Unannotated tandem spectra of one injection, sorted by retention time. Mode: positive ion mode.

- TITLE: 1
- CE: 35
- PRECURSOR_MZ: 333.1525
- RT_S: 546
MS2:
(70.065,58)
(79.043,20)
(103.070,23)
(228.032,22)
(264.296,20)
(315.143,58)
(333.152,100)

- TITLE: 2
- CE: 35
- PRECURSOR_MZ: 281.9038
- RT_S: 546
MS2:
(82.885,32)
(90.976,100)
(141.026,31)
(189.125,34)
(255.241,39)
(262.862,30)
(268.122,37)
(271.090,36)

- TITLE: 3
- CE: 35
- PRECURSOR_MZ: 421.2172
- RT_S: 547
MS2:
(69.990,7)
(70.900,6)
(74.881,7)
(80.948,17)
(90.976,24)
(117.987,7)
(196.195,7)
(216.922,12)
(421.217,100)

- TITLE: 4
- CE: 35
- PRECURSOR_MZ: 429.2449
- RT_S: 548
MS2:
(70.065,43)
(72.080,52)
(129.102,100)
(249.054,39)
(341.337,36)
(418.125,36)
(429.247,37)

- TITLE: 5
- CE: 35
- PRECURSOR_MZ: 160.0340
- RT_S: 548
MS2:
(50.988,37)
(53.919,37)
(61.047,39)
(61.921,39)
(84.044,45)
(93.036,46)
(101.070,83)
(106.122,37)
(126.930,42)
(135.142,40)
(153.809,37)
(160.034,100)

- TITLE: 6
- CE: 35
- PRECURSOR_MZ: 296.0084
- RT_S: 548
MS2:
(83.889,8)
(116.848,7)
(127.115,8)
(146.923,6)
(160.034,100)

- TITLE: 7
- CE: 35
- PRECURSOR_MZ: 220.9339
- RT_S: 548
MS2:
(61.267,26)
(72.951,28)
(76.818,28)
(85.797,32)
(90.479,38)
(90.976,100)
(124.232,32)
(147.335,37)
(147.344,42)
(147.353,83)
(147.364,77)
(147.374,33)
(147.384,36)
(147.446,32)
(173.462,81)
(179.618,31)
(185.493,30)

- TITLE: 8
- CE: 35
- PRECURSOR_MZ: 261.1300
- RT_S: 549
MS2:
(70.065,74)
(89.122,26)
(103.086,31)
(123.981,29)
(128.150,25)
(143.002,27)
(146.936,25)
(183.198,27)
(261.130,100)

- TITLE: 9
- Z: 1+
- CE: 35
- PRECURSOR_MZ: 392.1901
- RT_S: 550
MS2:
(107.082,2)
(222.120,2)
(226.921,1)
(279.141,3)
(295.824,1)
(307.704,1)
(333.152,6)
(367.060,1)
(392.190,100)

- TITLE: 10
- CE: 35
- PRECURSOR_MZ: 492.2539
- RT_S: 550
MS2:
(77.925,4)
(90.976,5)
(184.203,4)
(325.274,4)
(492.254,100)

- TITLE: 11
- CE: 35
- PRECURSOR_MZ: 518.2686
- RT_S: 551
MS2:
(77.056,8)
(142.064,10)
(142.990,8)
(193.769,8)
(309.885,9)
(361.014,9)
(518.268,100)

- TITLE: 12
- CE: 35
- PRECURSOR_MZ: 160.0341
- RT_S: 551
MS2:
(61.935,27)
(84.044,100)
(93.036,24)
(101.070,83)
(160.034,97)

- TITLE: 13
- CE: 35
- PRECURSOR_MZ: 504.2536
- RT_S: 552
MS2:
(93.059,6)
(104.056,6)
(133.085,9)
(142.111,6)
(231.284,6)
(277.127,8)
(445.216,19)
(504.253,100)

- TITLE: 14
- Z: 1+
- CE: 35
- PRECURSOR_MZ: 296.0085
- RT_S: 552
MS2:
(62.022,11)
(100.038,12)
(105.015,11)
(105.084,11)
(115.902,13)
(153.069,14)
(160.034,100)
(230.045,15)

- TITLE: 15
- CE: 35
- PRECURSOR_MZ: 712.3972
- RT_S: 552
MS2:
(87.044,17)
(89.060,29)
(117.954,15)
(133.086,27)
(155.082,14)
(169.134,18)
(242.003,15)
(442.234,15)
(546.225,14)
(646.790,15)
(712.404,100)

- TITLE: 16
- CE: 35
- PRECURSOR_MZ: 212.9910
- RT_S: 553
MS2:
(53.915,16)
(73.041,17)
(168.798,18)
(212.991,100)

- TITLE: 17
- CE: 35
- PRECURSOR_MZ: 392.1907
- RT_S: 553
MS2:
(112.141,10)
(125.168,10)
(142.074,10)
(165.113,11)
(258.731,10)
(360.363,11)
(392.191,100)

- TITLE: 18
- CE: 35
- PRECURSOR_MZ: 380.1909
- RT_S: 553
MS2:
(177.937,16)
(212.270,16)
(216.810,17)
(227.143,19)
(233.909,16)
(279.142,49)
(306.739,23)
(380.190,100)

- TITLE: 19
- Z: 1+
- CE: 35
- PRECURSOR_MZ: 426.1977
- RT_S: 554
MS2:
(70.065,100)
(83.980,10)
(93.924,10)
(212.991,13)
(216.915,10)
(228.134,37)
(296.124,11)
(308.348,10)
(351.294,11)

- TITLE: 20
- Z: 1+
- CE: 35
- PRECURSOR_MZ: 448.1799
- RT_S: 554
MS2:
(80.031,6)
(89.921,7)
(108.038,6)
(153.940,7)
(163.037,7)
(192.885,7)
(250.115,9)
(448.180,100)

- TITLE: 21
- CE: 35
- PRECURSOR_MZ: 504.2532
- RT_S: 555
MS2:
(84.924,12)
(197.917,15)
(215.137,11)
(226.992,14)
(300.180,14)
(318.675,12)
(394.202,15)
(460.907,12)
(504.253,100)

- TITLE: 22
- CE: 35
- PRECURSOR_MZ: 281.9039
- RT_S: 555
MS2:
(73.028,41)
(80.066,42)
(90.976,100)
(207.216,41)

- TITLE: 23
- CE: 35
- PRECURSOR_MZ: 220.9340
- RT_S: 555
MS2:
(57.046,28)
(90.976,100)
(103.990,28)
(136.889,29)
(189.194,33)
(203.923,32)

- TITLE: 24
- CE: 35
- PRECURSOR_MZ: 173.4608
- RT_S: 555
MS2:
(52.109,21)
(59.500,19)
(107.212,20)
(112.422,21)
(125.106,18)
(128.043,19)
(128.631,19)
(146.010,21)
(173.459,100)

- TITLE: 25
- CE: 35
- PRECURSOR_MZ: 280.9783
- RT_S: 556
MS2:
(75.998,23)
(76.976,24)
(138.928,23)
(212.991,100)
(230.244,25)
(275.082,20)

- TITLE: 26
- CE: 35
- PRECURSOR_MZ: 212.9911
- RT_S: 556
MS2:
(70.065,100)
(131.018,53)
(150.102,49)
(176.190,48)
(176.919,48)
(209.180,57)
(212.991,75)

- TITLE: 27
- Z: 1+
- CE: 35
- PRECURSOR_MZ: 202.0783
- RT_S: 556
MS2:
(93.996,4)
(102.952,3)
(131.896,3)
(195.971,3)
(202.077,100)

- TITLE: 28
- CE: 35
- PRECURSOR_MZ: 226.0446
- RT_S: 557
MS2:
(68.082,37)
(72.912,42)
(107.125,40)
(116.048,47)
(124.855,36)
(124.864,39)
(174.121,48)
(226.045,100)

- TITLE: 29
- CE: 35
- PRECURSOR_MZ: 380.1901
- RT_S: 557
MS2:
(89.059,12)
(101.953,13)
(169.059,14)
(247.242,13)
(336.161,15)
(380.190,100)

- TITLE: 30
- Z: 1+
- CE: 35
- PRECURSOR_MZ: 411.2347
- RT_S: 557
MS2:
(65.003,32)
(70.065,100)
(71.093,36)
(98.060,85)
(126.054,38)
(127.086,29)
(138.087,27)
(226.118,50)
(239.102,45)
(263.198,39)
(286.139,33)
(299.317,28)
(323.252,30)
(393.226,28)
(411.234,65)

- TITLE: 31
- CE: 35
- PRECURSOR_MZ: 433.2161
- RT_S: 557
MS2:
(70.084,6)
(98.114,6)
(249.960,6)
(310.999,6)
(375.904,6)
(427.867,7)
(433.217,100)

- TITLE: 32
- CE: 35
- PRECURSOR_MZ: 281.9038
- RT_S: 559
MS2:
(79.059,31)
(90.976,100)
(105.899,36)
(201.115,33)

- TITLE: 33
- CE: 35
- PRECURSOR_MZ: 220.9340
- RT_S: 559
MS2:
(54.676,24)
(59.235,27)
(59.427,20)
(64.485,27)
(73.680,22)
(85.278,24)
(90.976,100)
(91.624,27)
(97.422,26)
(144.800,21)
(173.457,46)
(173.465,51)
(195.447,23)

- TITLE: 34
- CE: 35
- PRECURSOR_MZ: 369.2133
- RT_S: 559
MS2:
(70.065,68)
(79.026,34)
(108.068,40)
(164.920,100)
(173.091,41)
(192.847,38)
(234.836,32)
(251.818,34)

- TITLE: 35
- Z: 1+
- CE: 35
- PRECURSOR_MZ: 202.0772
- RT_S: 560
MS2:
(52.735,4)
(80.691,3)
(83.676,3)
(90.394,3)
(97.658,4)
(97.662,4)
(102.091,5)
(109.501,4)
(113.610,4)
(129.478,3)
(131.641,3)
(141.622,3)
(145.068,4)
(151.600,3)
(152.227,3)
(173.462,18)
(202.077,100)

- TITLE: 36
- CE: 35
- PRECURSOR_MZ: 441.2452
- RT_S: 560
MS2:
(70.065,100)
(88.983,41)
(129.102,52)
(198.087,47)
(204.237,50)
(313.791,53)
(324.395,47)
(406.342,46)

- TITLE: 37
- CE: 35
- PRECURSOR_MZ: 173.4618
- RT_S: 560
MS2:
(84.050,83)
(88.108,93)
(117.932,92)
(136.929,100)

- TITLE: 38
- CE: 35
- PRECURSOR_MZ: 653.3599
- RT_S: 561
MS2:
(89.059,26)
(169.133,36)
(254.148,26)
(401.666,25)
(493.233,20)
(653.361,100)

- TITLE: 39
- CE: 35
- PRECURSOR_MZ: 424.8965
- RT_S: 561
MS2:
(68.054,31)
(90.976,100)
(138.044,37)
(142.034,27)
(220.934,85)
(270.780,34)
(288.921,69)
(316.229,33)
(355.692,35)
(404.828,30)

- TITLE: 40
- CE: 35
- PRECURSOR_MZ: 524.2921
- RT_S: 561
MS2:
(70.065,19)
(81.985,8)
(89.059,11)
(126.054,9)
(133.086,11)
(244.251,8)
(307.264,8)
(314.317,8)
(353.921,9)
(524.292,100)

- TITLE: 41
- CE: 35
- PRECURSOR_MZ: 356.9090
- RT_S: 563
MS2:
(71.009,31)
(84.021,29)
(90.976,100)
(104.902,28)
(116.158,31)
(158.058,29)
(176.892,30)
(210.842,33)
(220.934,100)
(253.000,29)
(289.113,51)
(296.294,58)

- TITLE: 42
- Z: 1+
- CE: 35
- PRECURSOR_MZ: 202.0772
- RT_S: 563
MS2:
(75.038,3)
(154.104,3)
(170.169,4)
(202.077,100)

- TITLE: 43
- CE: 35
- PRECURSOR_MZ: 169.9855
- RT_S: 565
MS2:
(125.115,9)
(130.100,8)
(161.955,8)
(169.985,100)

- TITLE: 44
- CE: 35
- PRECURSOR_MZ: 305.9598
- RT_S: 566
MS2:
(169.985,100)
(219.174,6)

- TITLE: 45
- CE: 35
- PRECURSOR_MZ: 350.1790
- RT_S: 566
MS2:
(64.066,3)
(84.082,3)
(146.833,5)
(179.042,5)
(182.965,4)
(205.058,15)
(222.084,4)
(251.111,5)
(253.918,4)
(332.170,6)
(350.180,100)

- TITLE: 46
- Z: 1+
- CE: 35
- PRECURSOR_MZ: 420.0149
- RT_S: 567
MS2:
(169.985,100)

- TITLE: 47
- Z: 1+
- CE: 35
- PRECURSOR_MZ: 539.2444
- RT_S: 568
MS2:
(72.080,30)
(98.060,43)
(99.880,36)
(126.054,32)
(169.985,45)
(211.107,35)
(239.102,40)
(244.128,59)
(296.123,100)
(361.130,37)
(367.161,45)
(394.233,32)
(414.904,30)
(475.040,32)
(482.567,33)

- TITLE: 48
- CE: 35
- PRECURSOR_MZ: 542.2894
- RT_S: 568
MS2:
(81.982,14)
(113.076,13)
(145.008,16)
(203.784,17)
(295.690,14)
(377.024,16)
(542.289,100)

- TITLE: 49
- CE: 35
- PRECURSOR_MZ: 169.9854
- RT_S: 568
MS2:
(55.016,4)
(128.048,5)
(153.014,5)
(155.186,4)
(169.985,100)

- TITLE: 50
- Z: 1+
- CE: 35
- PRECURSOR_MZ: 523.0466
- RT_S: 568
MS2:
(89.059,4)
(133.085,6)
(148.003,100)
(169.985,6)
(273.018,25)
(398.031,5)

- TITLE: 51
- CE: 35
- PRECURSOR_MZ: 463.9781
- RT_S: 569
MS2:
(89.059,4)
(169.985,100)
(316.982,41)
(463.980,6)

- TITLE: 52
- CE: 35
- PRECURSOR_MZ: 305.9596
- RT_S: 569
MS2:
(169.985,100)
(219.173,6)

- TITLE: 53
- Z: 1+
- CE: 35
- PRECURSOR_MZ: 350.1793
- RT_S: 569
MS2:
(90.976,16)
(107.130,7)
(111.856,7)
(114.900,7)
(164.010,7)
(176.215,6)
(205.058,6)
(350.180,100)

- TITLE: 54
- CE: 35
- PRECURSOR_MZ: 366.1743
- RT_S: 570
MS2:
(63.915,9)
(116.071,9)
(128.081,7)
(132.060,7)
(366.175,100)

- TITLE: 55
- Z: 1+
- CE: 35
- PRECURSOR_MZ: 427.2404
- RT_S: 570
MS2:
(70.065,35)
(90.993,8)
(169.985,10)
(171.114,8)
(249.900,11)
(274.249,9)
(335.751,10)
(427.240,100)

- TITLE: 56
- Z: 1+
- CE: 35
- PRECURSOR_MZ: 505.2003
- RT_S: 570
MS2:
(89.059,13)
(133.085,10)
(185.052,5)
(186.235,4)
(215.939,4)
(307.137,10)
(402.035,5)
(460.180,6)
(505.201,100)

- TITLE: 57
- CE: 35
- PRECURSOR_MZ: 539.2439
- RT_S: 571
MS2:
(89.059,100)
(103.090,66)
(109.143,73)
(119.063,68)
(147.018,87)
(177.110,69)
(297.314,81)
(332.010,82)
(378.089,76)

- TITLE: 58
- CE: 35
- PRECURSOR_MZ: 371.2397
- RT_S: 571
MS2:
(67.706,14)
(70.065,28)
(71.769,13)
(78.476,12)
(84.798,15)
(91.308,13)
(100.387,14)
(105.755,15)
(105.794,13)
(135.798,15)
(156.433,13)
(173.459,100)
(185.128,19)
(214.469,16)
(255.371,16)
(342.655,15)

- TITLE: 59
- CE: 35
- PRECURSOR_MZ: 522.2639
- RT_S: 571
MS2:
(230.282,8)
(322.818,8)
(378.742,7)
(478.238,10)
(522.263,100)

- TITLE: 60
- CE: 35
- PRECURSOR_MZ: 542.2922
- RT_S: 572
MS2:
(84.925,92)
(88.026,76)
(126.826,92)
(152.106,82)
(167.193,82)
(229.851,76)
(235.176,92)
(272.109,92)
(391.971,99)
(399.212,85)
(513.609,100)
(542.294,98)

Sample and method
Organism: Homo sapiens
Instrument: Obitrap ID-X Tribrid
Run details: time: 2-10 days (fresh, pre-placement); method: HILIC, positive ESI, metabolomics; material: tibial bone; decomposition stage: Fresh; clinical group: deceased body donor
Study: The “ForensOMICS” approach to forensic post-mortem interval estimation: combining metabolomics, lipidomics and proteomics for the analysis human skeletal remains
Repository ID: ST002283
